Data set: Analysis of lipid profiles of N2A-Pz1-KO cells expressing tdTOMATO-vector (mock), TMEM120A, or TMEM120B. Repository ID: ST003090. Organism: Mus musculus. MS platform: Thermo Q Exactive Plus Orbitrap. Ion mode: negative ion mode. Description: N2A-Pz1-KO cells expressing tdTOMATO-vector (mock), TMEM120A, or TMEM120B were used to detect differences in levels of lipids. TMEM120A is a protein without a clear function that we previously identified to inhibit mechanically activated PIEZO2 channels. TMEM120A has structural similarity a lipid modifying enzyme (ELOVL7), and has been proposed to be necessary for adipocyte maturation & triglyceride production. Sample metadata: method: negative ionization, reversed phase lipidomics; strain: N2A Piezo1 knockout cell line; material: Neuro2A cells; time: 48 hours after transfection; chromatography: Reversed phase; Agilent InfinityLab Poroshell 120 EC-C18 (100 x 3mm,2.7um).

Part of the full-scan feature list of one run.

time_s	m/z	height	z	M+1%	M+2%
482	320.9016	2.7e5	-	-	-
482	434.8647	2.6e5	1	12	-
482	524.2990	1.2e5	-	-	-
482	744.9539	7.1e4	-	-	-
483	239.1264	2.6e5	1	14	-
483	273.2071	1.1e5	-	-	-
483	321.1293	9.3e4	-	-	-
483	474.8790	8.7e4	-	-	-
483	550.9099	7.6e4	-	-	-
484	492.8886	6.9e5	-	-	-
484	318.9045	5.4e5	-	-	-
484	316.9074	4.1e5	1	9	-
484	215.1651	1.9e5	-	-	-
484	494.8857	1.6e5	1	15	-
484	403.1325	8.7e4	-	-	-
485	305.0230	5.7e5	-	-	-
485	491.8690	2.7e5	-	-	-
485	493.8661	2.3e5	-	-	-
485	468.8443	8.6e4	-	-	-
485	485.1355	6.4e4	-	-	-
485	367.2161	1.6e5	-	-	-
485	383.1760	1.0e5	1	27	71
485	323.1685	1.0e5	-	-	-
485	462.8531	7.6e4	-	-	-
486	464.8502	1.6e5	1	16	82
486	476.8760	7.9e4	-	-	-
487	431.8739	2.5e5	-	-	-
487	617.2733	1.9e5	1	31	-
487	495.8631	1.1e5	-	-	-
487	450.3587	1.0e5	-	-	-
488	455.2413	1.7e5	1	21	-
488	411.2421	9.1e4	-	-	-
488	361.1665	8.7e4	-	-	-
488	203.0326	4.1e5	-	-	-
489	226.0576	9.0e4	-	-	-
489	371.2437	6.4e4	-	-	-
490	215.1652	1.9e5	1	14	-
490	281.1592	1.3e5	-	-	-
490	433.1403	8.6e4	-	-	-
490	531.0444	7.7e4	-	-	-
490	518.2520	7.4e4	-	-	-
490	532.2677	6.4e4	-	-	-
491	353.2002	5.3e5	1	17	8
491	280.1667	3.1e5	-	-	-
491	593.2729	8.2e4	-	-	-
491	529.3046	8.2e4	-	-	-
491	239.0673	4.2e5	-	-	-
491	285.2070	1.7e5	1	25	-
491	339.1787	1.6e5	1	25	-
491	261.0416	1.6e5	-	-	-
491	475.1747	1.5e5	1	23	-
491	313.1753	1.4e5	-	-	-
491	357.1714	6.5e4	-	-	-
492	397.2264	3.2e5	1	22	-
492	247.1703	1.4e5	1	26	-
492	363.2002	6.9e4	-	-	-
493	346.2597	2.0e5	1	29	-
493	516.2341	1.5e5	1	31	-
493	396.1464	9.2e4	-	-	-
493	645.2893	7.2e4	-	-	-
493	280.1554	7.1e4	-	-	-
494	421.2264	3.0e5	-	-	-
494	441.2527	1.8e5	1	25	-
494	557.1779	1.0e5	-	-	-
495	321.2105	2.2e5	1	16	-
495	293.2122	2.0e5	1	22	-
496	381.2047	5.4e5	1	26	-
496	393.1716	4.5e5	1	20	6
496	485.2788	1.0e5	-	-	-
496	598.2372	8.6e4	-	-	-
496	794.9522	6.7e4	-	-	-
497	408.1791	8.0e4	-	-	-
498	314.1677	7.8e4	-	-	-
499	481.2570	3.9e5	1	22	-
499	557.2732	1.8e5	1	24	-
499	524.2627	1.5e5	1	26	-
499	359.1838	1.2e5	-	-	-
499	315.2539	1.2e5	1	25	-
499	422.2306	1.2e5	-	-	-
499	283.1914	7.7e4	-	-	-
500	388.1553	2.5e5	1	27	-
500	243.1965	1.4e5	1	25	-
500	313.1808	9.5e4	-	-	-
501	302.2336	2.8e5	-	-	-
501	321.2198	8.5e4	-	-	-
504	326.1874	2.4e5	-	-	-
504	455.2201	7.2e4	-	-	-
505	323.1896	5.9e5	-	-	-
505	474.3435	9.6e4	-	-	-
505	483.2623	6.5e4	-	-	-
506	783.2971	1.6e5	-	-	-
507	701.2930	4.4e5	-	-	-
507	643.2886	3.1e5	1	34	-
507	865.3014	1.1e5	1	34	-
507	241.1445	9.9e4	-	-	-
507	349.2401	6.5e4	-	-	-
507	291.1601	6.4e4	-	-	-
508	360.2753	2.3e5	1	26	-
508	218.0318	2.1e5	-	-	-
508	521.2711	1.7e5	-	-	-
